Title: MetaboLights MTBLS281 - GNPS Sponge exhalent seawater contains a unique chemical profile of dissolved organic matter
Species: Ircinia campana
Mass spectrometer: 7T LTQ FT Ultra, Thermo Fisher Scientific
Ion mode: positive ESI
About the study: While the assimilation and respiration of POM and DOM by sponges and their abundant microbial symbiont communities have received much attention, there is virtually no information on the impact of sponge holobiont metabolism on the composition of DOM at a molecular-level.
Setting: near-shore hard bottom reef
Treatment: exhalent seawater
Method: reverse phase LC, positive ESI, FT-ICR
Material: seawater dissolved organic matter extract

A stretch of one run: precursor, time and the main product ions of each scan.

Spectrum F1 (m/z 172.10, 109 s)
mz|INTENSITY
89.883|8
94.888|5
95.921|16
111.937|12
112.883|40
113.968|36
116.060|12
125.856|25
130.010|41
130.932|24
136.032|9
144.061|14
154.012|100
155.058|8

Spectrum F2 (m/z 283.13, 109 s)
mz|INTENSITY
212.032|5
223.005|8
224.274|10
237.963|4
239.070|11
241.091|10
241.885|6
247.238|14
248.220|6
254.999|10
259.925|6
264.220|7
265.125|100
266.108|13

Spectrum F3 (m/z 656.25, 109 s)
mz|INTENSITY
283.234|11
382.155|11
462.131|29
568.113|20
576.374|14
589.642|15
607.273|18
612.195|28
624.848|13
629.618|15
637.347|14
638.268|100
639.092|10
640.667|12

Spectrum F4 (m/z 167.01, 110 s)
mz|INTENSITY
107.001|3
109.068|3
110.887|6
120.969|9
122.113|2
123.118|3
125.006|86
125.947|100
138.950|16
143.933|2
149.012|39
149.976|8

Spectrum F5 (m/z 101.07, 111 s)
mz|INTENSITY
54.949|2
73.007|11
82.911|100
83.966|6

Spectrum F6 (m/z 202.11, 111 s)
mz|INTENSITY
83.866|34
125.962|47
129.966|12
140.025|14
142.119|18
142.935|9
156.043|12
158.075|11
160.077|20
161.003|18
170.093|17
174.038|14
184.032|100
185.116|11

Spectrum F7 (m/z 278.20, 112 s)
mz|INTENSITY
102.932|2
156.150|8
174.098|100
204.056|3
218.019|6
218.979|4
232.004|3
236.100|23
241.913|4
250.124|3
260.051|26
260.965|7

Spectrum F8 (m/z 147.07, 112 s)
mz|INTENSITY
72.982|5
76.942|4
80.054|3
81.902|2
85.013|2
86.989|16
97.027|5
101.919|3
104.986|7
105.866|6
118.922|22
128.979|100
130.170|11

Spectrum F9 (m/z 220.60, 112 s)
mz|INTENSITY
151.128|8
160.180|20
161.038|9
165.092|11
174.123|22
175.015|22
177.118|9
178.035|23
179.039|14
192.091|16
193.087|20
202.018|100
203.158|64
204.099|17

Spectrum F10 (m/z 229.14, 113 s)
mz|INTENSITY
128.941|12
142.135|9
146.971|25
154.977|5
168.999|10
170.080|9
183.093|5
185.072|6
187.052|13
192.969|14
201.103|7
211.073|100
212.064|9
229.143|22

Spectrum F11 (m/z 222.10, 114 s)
mz|INTENSITY
87.911|19
116.080|12
129.920|10
147.996|55
158.132|8
162.128|6
163.033|6
176.016|11
178.151|7
180.073|15
194.026|11
204.061|100
204.988|6
207.088|13

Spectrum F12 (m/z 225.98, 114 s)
mz|INTENSITY
112.906|6
142.101|5
152.044|6
164.978|6
166.118|11
179.077|8
180.171|13
181.935|9
184.068|8
184.943|31
190.096|12
207.111|25
208.010|100
208.997|11
